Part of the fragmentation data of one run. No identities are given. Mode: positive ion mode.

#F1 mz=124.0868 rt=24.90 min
'102.6517': 851 / '111.6629': 982 / '113.5021': 1000 / '114.4856': 865

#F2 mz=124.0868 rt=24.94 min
'116.5965': 1000 / '119.6586': 925

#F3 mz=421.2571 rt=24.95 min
'112.1076': 72 / '112.8588': 41 / '130.0627': 838 / '143.0088': 185 / '143.0704': 408 / '144.0724': 430 / '144.1077': 42 / '160.1076': 747 / '164.0906': 200 / '171.0741': 42 / '177.0876': 255 / '178.0887': 460 / '178.1284': 133 / '180.0927': 51 / '199.9306': 51 / '213.8524': 71 / '218.0922': 62 / '237.0958': 73 / '254.1938': 858 / '261.0924': 41 / '263.1061': 41 / '280.8546': 41 / '341.1570': 258 / '366.0924': 218 / '367.9671': 41 / '414.0177': 61 / '421.2610': 1000

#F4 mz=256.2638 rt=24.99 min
'102.0895': 594 / '108.0613': 19 / '116.0097': 25 / '116.1059': 134 / '117.1101': 223 / '128.0599': 53 / '130.1367': 25 / '149.9708': 272 / '157.0916': 20 / '158.1472': 86 / '178.8275': 22 / '186.1788': 58 / '214.2161': 61 / '224.1325': 197 / '256.2634': 1000

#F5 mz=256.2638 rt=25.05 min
'102.1007': 236 / '125.0081': 135 / '141.8130': 87 / '185.9117': 86 / '186.1837': 799 / '187.0998': 109 / '193.8544': 85 / '211.7690': 110 / '217.0644': 85 / '246.0101': 97 / '256.2632': 1000

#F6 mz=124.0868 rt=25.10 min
'101.3142': 1000 / '104.9162': 732 / '109.6468': 715 / '111.7238': 993 / '115.2882': 993

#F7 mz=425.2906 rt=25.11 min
'110.9490': 791 / '136.0377': 244 / '143.0569': 67 / '165.0877': 702 / '177.0862': 850 / '206.9316': 59 / '225.1124': 399 / '241.2374': 100 / '246.2179': 55 / '251.1647': 327 / '252.1538': 155 / '277.1707': 484 / '277.2442': 71 / '297.1689': 160 / '309.2438': 78 / '318.3736': 66 / '338.2590': 56 / '342.2646': 47 / '357.1016': 44 / '373.0434': 68 / '409.7997': 47 / '425.2891': 1000

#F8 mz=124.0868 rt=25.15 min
'100.8038': 708 / '102.2787': 1000 / '106.3247': 710 / '108.4491': 704

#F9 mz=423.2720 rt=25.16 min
'101.0563': 734 / '138.0718': 1000 / '139.0628': 66 / '153.1755': 65 / '158.9666': 222 / '179.1043': 548 / '263.1249': 66 / '269.0331': 52 / '270.9255': 52 / '272.9958': 93 / '282.9226': 65 / '295.2685': 66 / '330.6764': 52 / '334.3411': 52 / '360.1785': 712 / '374.7920': 65 / '383.7693': 42 / '391.2136': 52

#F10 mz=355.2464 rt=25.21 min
'111.0623': 787 / '131.0355': 435 / '139.0894': 489 / '148.0546': 100 / '150.0886': 314 / '150.1201': 87 / '165.9302': 64 / '167.1050': 223 / '167.1375': 102 / '168.1268': 35 / '177.0842': 872 / '177.1470': 43 / '177.9447': 72 / '179.1024': 422 / '180.0988': 317 / '180.1365': 65 / '181.1196': 1000 / '182.1238': 105 / '185.0564': 140 / '251.1642': 383 / '251.2047': 117 / '325.1300': 94 / '342.1038': 35

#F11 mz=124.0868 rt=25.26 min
'104.6126': 563 / '110.8975': 1000

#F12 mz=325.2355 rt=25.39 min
'110.0460': 61 / '111.0673': 163 / '113.0795': 34 / '124.0575': 52 / '136.0604': 236 / '138.0781': 309 / '139.0760': 68 / '148.0513': 60 / '150.0826': 42 / '153.0911': 210 / '165.0871': 265 / '167.1007': 676 / '168.1006': 120 / '179.0947': 41 / '181.1204': 1000 / '182.1241': 193 / '183.1239': 47

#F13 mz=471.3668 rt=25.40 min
'109.0517': 45 / '111.0641': 79 / '123.0660': 67 / '136.0599': 79 / '138.0765': 143 / '165.0876': 1000 / '166.0904': 115 / '167.1025': 154 / '179.1030': 35 / '181.1182': 968 / '182.1214': 95 / '325.2359': 140 / '326.2350': 71

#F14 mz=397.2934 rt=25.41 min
'109.0582': 51 / '111.0677': 226 / '122.0494': 32 / '123.0665': 82 / '124.0592': 57 / '136.0610': 115 / '137.0656': 82 / '138.0762': 357 / '151.0682': 59 / '152.0581': 37 / '153.0881': 34 / '156.1427': 43 / '165.0878': 1000 / '166.0910': 219 / '167.1042': 303 / '168.1038': 52 / '177.0830': 32 / '179.1003': 36 / '181.1204': 760 / '182.1179': 166 / '325.2282': 86

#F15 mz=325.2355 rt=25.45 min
'109.0495': 104 / '111.0650': 223 / '124.0472': 186 / '138.0768': 783 / '153.0811': 264 / '165.0802': 326 / '167.1048': 87 / '168.1012': 39 / '177.0754': 38 / '181.1182': 1000 / '181.1721': 50 / '182.1166': 84 / '288.0894': 33

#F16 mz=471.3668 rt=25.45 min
'111.0665': 155 / '111.0965': 38 / '123.0660': 150 / '124.0475': 52 / '136.0551': 48 / '138.0782': 58 / '139.1011': 39 / '150.0689': 34 / '165.0887': 1000 / '165.2156': 35 / '166.0892': 128 / '167.1045': 256 / '177.0897': 59 / '181.1189': 528 / '240.1694': 34 / '253.1688': 52 / '325.2226': 86 / '326.2338': 78 / '415.2280': 41 / '427.2907': 77

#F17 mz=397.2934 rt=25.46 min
'124.0633': 412 / '138.0762': 712 / '138.1792': 34 / '165.0877': 1000 / '167.1082': 161 / '181.1184': 506 / '181.1654': 56 / '193.1197': 225 / '223.1351': 105 / '329.2017': 99

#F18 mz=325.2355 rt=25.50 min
'109.0525': 183 / '115.0549': 42 / '121.0472': 129 / '123.0662': 37 / '124.0562': 70 / '136.0615': 173 / '138.0753': 543 / '139.0716': 73 / '140.0918': 131 / '153.0841': 56 / '165.0831': 299 / '167.1046': 315 / '168.1004': 133 / '181.1197': 1000 / '182.1347': 36 / '253.1770': 37

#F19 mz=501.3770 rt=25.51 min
'111.0670': 81 / '123.0657': 80 / '136.0605': 151 / '138.0761': 110 / '139.0778': 44 / '165.0885': 1000 / '166.0875': 72 / '167.0997': 272 / '177.0873': 78 / '181.1189': 950 / '182.1214': 138 / '193.1233': 30 / '254.1782': 82 / '325.2396': 105 / '326.2414': 77

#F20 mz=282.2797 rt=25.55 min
'100.0809': 869 / '109.0968': 634 / '109.1208': 204 / '110.9460': 108 / '111.0736': 509 / '112.0806': 299 / '113.0669': 107 / '122.1032': 1000 / '122.1348': 151 / '134.0898': 385 / '135.1127': 413 / '164.1411': 773 / '177.1242': 132 / '177.1681': 144 / '191.1766': 310 / '191.9292': 100 / '223.9479': 144 / '236.1148': 338 / '278.7729': 84

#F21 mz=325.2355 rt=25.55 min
'107.0366': 1000 / '112.0609': 310 / '137.1352': 226 / '138.0731': 364 / '138.1154': 93 / '166.1051': 297 / '168.0895': 75 / '171.1268': 63 / '173.1576': 79 / '174.9141': 63 / '181.1180': 821 / '181.9122': 116 / '181.9379': 63 / '183.1485': 171 / '184.8128': 65 / '196.1368': 623 / '196.7919': 88 / '244.7563': 63 / '274.9211': 88 / '282.7386': 101 / '287.2395': 339 / '302.2559': 63 / '316.0764': 78 / '321.9180': 63

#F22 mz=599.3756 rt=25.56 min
'148.0590': 64 / '167.1048': 92 / '177.0869': 1000 / '177.1839': 42 / '178.0868': 179 / '178.1362': 68 / '187.0705': 40 / '207.0960': 168 / '221.1176': 119 / '223.1275': 89 / '248.0119': 42 / '295.1817': 64 / '297.7878': 64 / '319.1555': 43 / '379.2029': 62 / '402.2218': 34 / '402.3302': 80 / '437.2802': 79 / '465.2838': 53 / '467.3053': 65 / '469.4741': 31 / '507.3223': 34 / '539.3618': 205 / '569.3710': 178 / '570.3539': 184 / '596.3604': 58 / '599.3728': 422

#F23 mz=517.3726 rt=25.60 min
'123.0642': 32 / '148.0624': 45 / '177.0875': 1000 / '178.0880': 104 / '179.1057': 31 / '191.1053': 37 / '193.1189': 277 / '194.1236': 51 / '207.0980': 61 / '295.1880': 70 / '413.2875': 42

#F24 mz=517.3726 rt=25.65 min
'177.0880': 1000 / '178.0896': 138 / '193.1190': 320 / '194.1215': 49 / '295.1883': 101 / '413.2881': 33

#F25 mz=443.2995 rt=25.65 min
'121.0467': 58 / '136.0621': 32 / '148.0611': 72 / '152.0913': 32 / '177.0878': 1000 / '178.0901': 139 / '193.1198': 110 / '194.1210': 48 / '207.1003': 49 / '223.1286': 51 / '295.1833': 37

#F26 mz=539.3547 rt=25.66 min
'119.0837': 13 / '177.0844': 34 / '188.0531': 7 / '191.1002': 24 / '223.1235': 10 / '228.0748': 20 / '261.1136': 47 / '285.1470': 35 / '303.1488': 11 / '304.1496': 13 / '317.1667': 13 / '320.7997': 10 / '348.1935': 15 / '349.1954': 31 / '390.3529': 13 / '411.2057': 8 / '433.2216': 13 / '437.3002': 10 / '465.2911': 30 / '466.2866': 37 / '467.2973': 13 / '468.2968': 14 / '474.9807': 127 / '507.3286': 49 / '508.3291': 8 / '509.3436': 22 / '528.3698': 15 / '534.7802': 13 / '534.8341': 7 / '535.0081': 7 / '535.5410': 7 / '535.6253': 15 / '535.9433': 8 / '536.6564': 8 / '536.7562': 8 / '539.3561': 1000

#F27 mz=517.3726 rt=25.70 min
'150.0764': 31 / '177.0880': 1000 / '178.0909': 138 / '179.1040': 53 / '193.1199': 268 / '194.1219': 40 / '223.1298': 53 / '253.1422': 41 / '295.1877': 32 / '371.2394': 38

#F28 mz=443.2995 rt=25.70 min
'123.0667': 63 / '136.0654': 69 / '137.0853': 45 / '148.0597': 90 / '149.0690': 30 / '152.0942': 47 / '163.0701': 32 / '177.0877': 1000 / '178.0907': 147 / '179.1009': 36 / '193.1185': 163 / '194.1169': 49 / '207.0930': 54 / '223.1233': 41 / '253.1407': 66

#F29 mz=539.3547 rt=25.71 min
'126.1010': 79 / '164.0679': 29 / '176.9061': 8 / '177.0861': 28 / '193.1184': 32 / '220.0702': 35 / '233.1467': 14 / '263.0902': 22 / '264.1468': 42 / '264.3031': 6 / '275.1189': 24 / '285.1415': 30 / '304.1338': 33 / '379.2034': 17 / '421.2633': 10 / '435.2686': 45 / '436.2856': 6 / '453.2654': 7 / '454.2847': 22 / '464.1342': 9 / '465.2909': 69 / '465.3407': 9 / '465.6693': 16 / '466.2734': 36 / '467.3038': 24 / '468.2991': 8 / '477.3145': 8 / '494.3015': 11 / '507.3310': 37 / '508.3236': 7 / '509.3370': 11 / '510.3307': 26 / '535.4222': 8 / '535.4880': 7 / '537.8356': 13 / '539.3570': 1000

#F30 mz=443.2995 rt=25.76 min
'109.0509': 55 / '136.0639': 40 / '166.1009': 40 / '177.0876': 1000 / '178.0942': 109 / '179.1029': 35 / '191.1070': 42 / '193.1216': 87 / '209.1026': 66 / '223.1261': 103 / '227.1574': 36 / '253.1430': 79 / '295.1824': 55

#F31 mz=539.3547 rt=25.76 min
'110.8611': 6 / '125.0841': 22 / '151.0767': 24 / '165.0128': 5 / '177.0877': 95 / '179.1318': 5 / '193.1240': 118 / '207.1225': 70 / '207.2044': 11 / '234.0948': 61 / '287.3176': 6 / '303.1537': 55 / '306.1471': 73 / '315.1519': 80 / '335.9752': 6 / '360.7017': 7 / '378.2129': 58 / '416.7387': 5 / '435.2614': 45 / '460.4936': 6 / '464.1942': 25 / '465.2690': 52 / '465.5616': 9 / '507.3126': 39 / '507.3660': 8 / '508.0253': 7 / '536.6497': 5 / '539.3560': 1000

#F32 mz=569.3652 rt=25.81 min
'148.0408': 38 / '177.0877': 419 / '178.0879': 114 / '188.0556': 114 / '191.0986': 18 / '207.0994': 184 / '219.7788': 18 / '221.1168': 119 / '221.2501': 16 / '253.1609': 51 / '263.1719': 38 / '266.1078': 56 / '274.1122': 45 / '292.0743': 75 / '294.2298': 46 / '297.7376': 16 / '317.1645': 23 / '319.9630': 42 / '327.1625': 44 / '391.8255': 40 / '433.2531': 13 / '435.2647': 15 / '437.3862': 16 / '454.0742': 17 / '464.2855': 25 / '465.7213': 36 / '466.3791': 36 / '467.2976': 117 / '475.9692': 13 / '539.3647': 46 / '540.3436': 41 / '541.3615': 34 / '569.3675': 1000

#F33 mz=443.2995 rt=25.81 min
'107.0331': 49 / '121.0497': 45 / '123.0706': 81 / '149.0631': 42 / '150.0610': 52 / '177.0878': 1000 / '178.0875': 104 / '193.1198': 75 / '207.1003': 34 / '223.1245': 89 / '228.2142': 50 / '253.1455': 275

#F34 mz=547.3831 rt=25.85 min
'177.0859': 1000 / '179.0992': 130 / '180.1057': 78 / '193.1168': 674 / '194.1248': 42 / '207.1007': 146 / '223.1265': 182 / '224.1285': 75 / '253.1377': 320 / '322.1788': 114 / '368.7846': 37 / '369.0526': 54

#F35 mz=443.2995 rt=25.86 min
'107.0040': 60 / '123.0595': 695 / '126.1068': 50 / '144.8105': 76 / '144.9954': 67 / '145.1412': 47 / '171.1728': 60 / '177.0933': 875 / '193.1167': 287 / '200.7988': 48 / '208.0895': 164 / '208.1239': 138 / '229.1222': 60 / '255.2770': 50 / '258.1709': 135 / '273.0627': 45 / '281.3360': 47 / '324.6628': 63 / '359.9912': 60 / '366.3447': 45 / '372.2230': 383 / '381.0732': 47 / '383.2099': 60 / '385.4125': 89 / '401.1848': 447 / '401.2766': 60 / '431.1042': 50 / '441.2001': 238 / '443.2971': 1000

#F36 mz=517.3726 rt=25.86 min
'121.0443': 78 / '123.0632': 92 / '150.0828': 42 / '177.0873': 1000 / '177.2147': 46 / '178.8648': 33 / '179.1514': 42 / '193.1189': 306 / '225.1299': 36 / '253.1375': 59 / '284.1528': 123 / '337.2453': 90

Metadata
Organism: Salinispora
Acquired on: 6520 Quadrupole Time-of-Flight LC/MS
Study: Molecular networking and pattern-based genome mining improves discovery of biosynthetic gene clusters and their products from Salinispora
MassIVE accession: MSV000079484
